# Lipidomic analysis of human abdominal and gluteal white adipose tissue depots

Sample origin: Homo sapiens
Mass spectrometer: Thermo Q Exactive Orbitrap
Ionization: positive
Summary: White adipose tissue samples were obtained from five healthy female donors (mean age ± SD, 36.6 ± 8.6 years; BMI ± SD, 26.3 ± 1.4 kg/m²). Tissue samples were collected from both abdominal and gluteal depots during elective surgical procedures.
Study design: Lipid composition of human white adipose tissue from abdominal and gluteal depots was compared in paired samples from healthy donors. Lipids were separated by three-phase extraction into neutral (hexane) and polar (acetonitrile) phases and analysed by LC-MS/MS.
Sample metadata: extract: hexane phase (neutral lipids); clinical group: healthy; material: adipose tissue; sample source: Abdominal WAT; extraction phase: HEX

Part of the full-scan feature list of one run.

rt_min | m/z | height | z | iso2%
34.21 | 528.3915 | 3.3e4 | - | -
34.21 | 272.8769 | 3.3e4 | - | -
34.25 | 433.8981 | 3.5e4 | - | -
34.25 | 351.8965 | 3.2e4 | - | -
34.25 | 385.2957 | 3.1e4 | - | -
34.30 | 558.4384 | 3.8e4 | - | -
34.30 | 470.8226 | 3.7e4 | - | -
34.30 | 504.3211 | 3.4e4 | - | -
34.30 | 289.9261 | 3.1e4 | - | -
34.30 | 737.6142 | 2.8e4 | - | -
34.34 | 659.5850 | 4.3e4 | - | -
34.34 | 656.5496 | 3.9e4 | - | -
34.34 | 342.3739 | 3.6e4 | - | -
34.34 | 752.6053 | 3.2e4 | - | -
34.39 | 637.9059 | 5.0e4 | - | -
34.43 | 329.2806 | 3.6e4 | - | -
34.43 | 653.5566 | 3.4e4 | - | -
34.43 | 418.3177 | 2.9e4 | - | -
34.47 | 552.3953 | 3.2e4 | - | -
34.47 | 316.2490 | 3.0e4 | - | -
34.52 | 358.2957 | 3.9e4 | - | -
34.52 | 302.1971 | 3.5e4 | - | -
34.56 | 272.1863 | 3.5e4 | - | -
34.61 | 593.3786 | 4.7e4 | - | -
34.61 | 251.1649 | 4.1e4 | - | -
34.65 | 615.7255 | 3.7e4 | - | -
34.65 | 671.5667 | 2.9e4 | - | -
34.70 | 339.2539 | 2.9e4 | - | -
